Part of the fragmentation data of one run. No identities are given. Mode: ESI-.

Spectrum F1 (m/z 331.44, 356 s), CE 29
m/z: 313.27,314.32,331.38
Relative: 100,23,24

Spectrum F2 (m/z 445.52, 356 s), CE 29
m/z: 191.02,295.27,313.24,314.25,331.22,332.25,415.43,416.42,427.42,428.51
Relative: 13,5,100,22,20,5,41,11,14,6

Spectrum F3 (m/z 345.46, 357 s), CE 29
m/z: 313.29,314.31,331.20,332.36
Relative: 100,23,29,8

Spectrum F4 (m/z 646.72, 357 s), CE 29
m/z: 237.19,263.27,347.31,364.28,365.42,366.37,389.79,390.54,391.54,392.57,406.51,407.58,598.69,599.67,613.95,614.74,615.73,616.72,617.70,627.68,628.67,629.66
Relative: 6,20,9,37,55,14,8,92,22,7,19,5,12,5,6,29,19,76,32,100,54,22

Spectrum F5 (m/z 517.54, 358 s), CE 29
m/z: 385.27,386.36,427.48,428.46,517.72
Relative: 67,22,100,33,4

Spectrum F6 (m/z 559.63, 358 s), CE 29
m/z: 427.44,428.52
Relative: 100,31

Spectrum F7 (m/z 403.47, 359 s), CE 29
m/z: 148.90,313.29,314.40,331.41,387.29,388.27
Relative: 11,80,17,16,100,31

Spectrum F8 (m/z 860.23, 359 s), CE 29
m/z: 697.73,698.66,699.62,712.76,725.62,726.61,727.85,728.84,769.11,769.83,770.84,784.72,796.66,798.84
Relative: 9,45,37,15,78,24,29,6,9,18,12,100,9,7

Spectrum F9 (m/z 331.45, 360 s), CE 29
m/z: 313.24,314.22,331.22
Relative: 100,24,26

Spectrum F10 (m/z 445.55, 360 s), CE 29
m/z: 190.98,295.30,313.36,314.42,331.31,415.34,416.53,427.43,428.52
Relative: 12,5,100,17,18,39,13,15,4

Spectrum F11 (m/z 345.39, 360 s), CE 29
m/z: 313.33,314.35,331.28,332.36
Relative: 100,22,30,8

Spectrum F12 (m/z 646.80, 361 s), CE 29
m/z: 237.17,263.28,264.31,347.37,364.33,365.36,366.36,390.47,391.49,392.46,406.43,407.53,598.80,599.78,613.91,614.64,615.67,616.72,617.79,627.65,628.64,629.68
Relative: 6,24,5,13,35,59,13,100,29,7,18,5,14,6,6,29,20,81,36,91,51,18

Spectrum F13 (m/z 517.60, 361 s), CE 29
m/z: 385.41,386.43,427.41,428.54,487.49,517.42
Relative: 62,18,100,36,4,6

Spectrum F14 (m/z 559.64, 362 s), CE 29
m/z: 427.44,428.55
Relative: 100,32

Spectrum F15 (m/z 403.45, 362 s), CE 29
m/z: 148.85,313.22,314.25,331.32,332.30,387.39,388.35
Relative: 11,81,18,18,4,100,33

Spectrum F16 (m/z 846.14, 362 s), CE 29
m/z: 697.65,698.86,699.67,709.42,713.70,714.63,725.04,725.68,726.71,755.62,768.61,769.67,770.70,784.09,784.70,828.47
Relative: 7,25,39,5,17,5,10,99,23,8,9,18,4,12,100,4

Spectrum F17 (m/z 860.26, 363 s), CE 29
m/z: 697.69,698.63,699.44,725.65,726.64,727.80,728.88,738.46,769.42,770.04,784.22,784.85,797.60,798.46
Relative: 5,28,26,100,11,14,5,6,20,7,36,68,5,4

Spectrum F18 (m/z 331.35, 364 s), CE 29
m/z: 313.36,314.33,331.20
Relative: 100,19,26

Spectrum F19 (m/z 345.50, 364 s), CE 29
m/z: 313.31,314.28,331.37,332.30
Relative: 100,22,29,8

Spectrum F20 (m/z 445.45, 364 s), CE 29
m/z: 190.95,295.31,313.35,314.30,331.31,332.35,415.47,416.47,427.38,428.43
Relative: 13,5,100,22,19,4,41,14,16,6

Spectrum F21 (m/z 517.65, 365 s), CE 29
m/z: 341.38,385.43,386.43,427.41,428.47,517.47
Relative: 4,70,13,100,32,5

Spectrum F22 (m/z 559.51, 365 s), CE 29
m/z: 427.45,428.44
Relative: 100,34

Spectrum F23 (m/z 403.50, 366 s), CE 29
m/z: 148.84,313.28,314.32,331.37,332.40,387.38,388.39
Relative: 10,81,16,16,4,100,33

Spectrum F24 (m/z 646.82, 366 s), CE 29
m/z: 237.19,263.27,347.40,364.46,365.37,366.42,390.42,391.47,392.48,406.45,407.46,598.63,599.82,614.64,615.82,616.69,617.70,627.76,628.72,629.70
Relative: 5,25,13,42,54,13,100,29,6,21,6,13,5,36,22,76,33,61,36,15

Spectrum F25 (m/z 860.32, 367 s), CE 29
m/z: 559.29,698.95,699.69,725.53,726.42,727.64,728.69,769.67,770.93,784.11,784.75
Relative: 7,28,30,81,13,9,7,16,7,7,100

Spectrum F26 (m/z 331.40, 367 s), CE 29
m/z: 313.27,314.32,331.29
Relative: 100,23,26

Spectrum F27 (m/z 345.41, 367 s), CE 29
m/z: 313.30,314.26,331.29,332.33
Relative: 100,24,29,9

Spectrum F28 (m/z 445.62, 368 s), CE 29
m/z: 190.92,295.36,313.27,314.36,331.38,332.37,415.38,416.37,427.43,428.49
Relative: 12,5,100,25,18,5,40,14,14,6

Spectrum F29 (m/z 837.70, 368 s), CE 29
m/z: 559.35,560.36
Relative: 100,26

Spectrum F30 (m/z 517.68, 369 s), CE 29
m/z: 385.34,386.42,427.42,428.35,487.49,517.52
Relative: 67,18,100,38,5,5

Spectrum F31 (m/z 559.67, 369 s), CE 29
m/z: 427.38,428.40
Relative: 100,28

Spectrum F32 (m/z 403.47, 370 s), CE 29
m/z: 148.90,313.38,314.37,331.38,332.38,387.30,388.30
Relative: 11,78,16,15,4,100,30

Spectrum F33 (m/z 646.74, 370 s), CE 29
m/z: 237.16,263.27,264.26,347.44,364.36,365.37,366.43,390.48,391.51,392.51,406.46,598.63,599.83,614.61,615.83,616.69,617.81,627.65,628.64,629.63
Relative: 7,19,4,10,37,59,13,100,25,4,19,13,7,35,23,71,32,58,33,15

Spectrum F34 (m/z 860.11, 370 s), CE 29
m/z: 417.29,545.60,559.38,697.68,698.68,699.67,712.86,725.51,726.65,727.66,728.79,737.61,738.57,769.68,770.93,784.22,784.86,796.66,797.70,798.67,799.80,860.04
Relative: 5,5,15,13,50,26,5,100,13,43,22,7,7,57,34,15,87,9,6,6,7,5

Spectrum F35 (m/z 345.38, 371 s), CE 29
m/z: 313.18,314.24,331.29,332.38
Relative: 100,24,29,8

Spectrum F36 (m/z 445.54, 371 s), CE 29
m/z: 190.98,295.34,313.31,314.37,331.25,332.35,415.37,416.39,427.44,428.55
Relative: 12,5,100,21,18,4,40,13,13,4

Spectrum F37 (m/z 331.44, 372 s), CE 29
m/z: 313.27,314.28,331.20
Relative: 100,24,26

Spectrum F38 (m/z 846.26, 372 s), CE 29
m/z: 698.51,699.40,713.77,725.64,726.60,768.91,769.61,784.13,784.79
Relative: 5,43,9,100,16,5,11,17,74

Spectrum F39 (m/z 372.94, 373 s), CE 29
m/z: 331.33,341.34,342.42,355.42,359.39,360.39
Relative: 4,100,8,9,32,4

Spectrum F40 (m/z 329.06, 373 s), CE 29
m/z: 254.94,284.63,285.43,297.18,309.98,311.28,312.29
Relative: 5,7,4,5,8,100,23

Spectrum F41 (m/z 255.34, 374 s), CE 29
m/z: 237.20,238.25,255.21
Relative: 9,2,100

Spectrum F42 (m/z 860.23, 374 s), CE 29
m/z: 698.55,699.66,712.82,725.53,726.58,727.74,728.77,769.69,770.76,784.01,784.63,798.81
Relative: 34,37,11,100,10,9,7,24,5,9,86,6

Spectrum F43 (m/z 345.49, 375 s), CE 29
m/z: 313.21,314.34,331.27,332.37
Relative: 100,23,28,7

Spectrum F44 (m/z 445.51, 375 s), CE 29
m/z: 190.91,295.28,313.32,314.23,331.30,332.36,415.43,416.48,427.45,428.45
Relative: 13,5,100,21,20,5,40,12,14,5

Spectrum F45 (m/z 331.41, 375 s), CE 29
m/z: 313.28,314.28,331.29
Relative: 100,24,28

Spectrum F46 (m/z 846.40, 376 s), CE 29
m/z: 698.87,699.54,725.58,726.55,769.65,784.59
Relative: 11,38,100,21,11,90

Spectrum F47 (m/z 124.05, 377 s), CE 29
m/z: 59.77,61.68,79.59,90.84,91.85,92.89,96.90,103.87,104.91,123.81
Relative: 10,84,50,24,4,4,4,3,18,100

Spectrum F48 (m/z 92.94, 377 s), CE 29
m/z: 62.04,72.89,92.85
Relative: 1,1,100

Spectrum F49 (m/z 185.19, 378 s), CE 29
m/z: 88.76,89.79,90.85,91.77,92.84,115.06,115.95,121.90,123.01,123.94,124.93,139.92,140.91,145.87,146.92,147.97,153.98,154.89,165.14,165.86,166.89,184.83
Relative: 15,15,18,23,22,12,17,17,17,14,17,19,39,27,53,18,14,11,21,70,100,51

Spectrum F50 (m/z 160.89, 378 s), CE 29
m/z: 58.72,70.82,72.84,80.85,82.74,84.77,86.88,88.78,96.74,98.82,100.83,102.84,112.70,114.78,115.93,116.76,128.72,129.73,130.83,132.84,142.92,160.93
Relative: 12,8,31,5,17,16,5,40,39,12,27,5,19,15,5,91,7,7,100,49,23,22

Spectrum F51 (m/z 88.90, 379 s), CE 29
m/z: 87.92,88.83
Relative: 16,100

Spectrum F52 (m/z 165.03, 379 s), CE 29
m/z: 73.83,74.81,83.79,86.76,91.78,92.89,99.81,100.92,101.83,102.81,120.80,121.83,131.90,132.93,134.02,135.32,136.09,136.96,145.95,146.88,148.85,164.94
Relative: 30,14,11,22,14,48,19,41,15,12,100,12,11,77,17,16,19,78,10,35,63,41

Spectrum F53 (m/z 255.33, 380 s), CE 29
m/z: 128.71,160.14,163.09,167.08,172.47,186.02,193.28,195.21,202.74,210.02,211.03,212.07,221.93,222.89,226.15,228.04,234.31,236.22,237.20,238.28,239.17,255.20
Relative: 2,2,2,3,3,2,2,6,3,2,10,2,5,3,2,6,7,4,26,3,2,100

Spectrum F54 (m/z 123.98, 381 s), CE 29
m/z: 59.76,61.69,79.63,90.76,91.78,94.80,103.73,104.93,105.97,123.88
Relative: 6,100,65,12,4,4,9,25,7,59

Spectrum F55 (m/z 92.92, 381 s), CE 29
m/z: 61.93,92.76
Relative: 1,100

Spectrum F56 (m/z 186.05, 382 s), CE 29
m/z: 90.84,91.83,92.99,115.95,116.83,121.81,122.87,123.92,124.83,134.74,140.91,141.94,145.76,146.96,148.01,148.93,153.84,154.93,165.87,166.96,167.86,186.11
Relative: 20,25,16,20,8,14,7,52,41,9,28,9,15,33,38,9,8,9,39,100,47,8

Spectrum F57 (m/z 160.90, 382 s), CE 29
m/z: 58.77,70.82,72.86,82.68,84.69,86.82,88.92,96.77,98.73,100.71,102.85,112.78,114.78,115.89,116.81,125.01,128.99,130.91,132.19,132.80,142.95,160.92
Relative: 12,6,32,17,21,4,29,32,12,35,5,31,14,9,91,5,5,100,6,57,24,29

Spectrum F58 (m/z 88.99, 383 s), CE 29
m/z: 87.73,88.72
Relative: 13,100

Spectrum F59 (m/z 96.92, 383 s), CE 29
m/z: 52.72,96.78
Relative: 3,100

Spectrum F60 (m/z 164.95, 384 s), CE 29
m/z: 60.72,73.63,74.65,86.70,91.84,92.77,100.09,100.95,101.91,102.96,118.93,119.92,120.90,131.80,132.92,133.94,135.87,136.86,146.94,148.15,148.77,164.87
Relative: 12,34,22,24,13,36,18,35,20,13,13,15,54,16,69,10,30,100,29,11,45,26

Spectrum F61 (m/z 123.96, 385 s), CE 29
m/z: 61.70,79.09,79.77,91.73,103.61,104.87,105.80,123.90
Relative: 100,14,53,6,15,35,5,47

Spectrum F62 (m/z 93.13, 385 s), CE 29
m/z: 60.90,92.76
Relative: 1,100

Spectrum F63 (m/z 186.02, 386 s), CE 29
m/z: 88.87,90.87,91.91,92.84,115.89,116.87,121.87,123.00,123.96,124.92,134.89,139.82,141.00,141.89,146.17,147.00,148.06,148.96,154.94,165.87,166.90,167.96
Relative: 8,19,31,20,29,20,17,18,47,65,14,8,63,13,16,34,54,12,12,46,100,68

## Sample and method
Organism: Nicotiana tabacum
Sample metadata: method: LC-MS negative ion mode, Thermo LTQ; strain: White Burley; material: leaf
Data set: M-CMV infected Nicotiana tabacum
Accession: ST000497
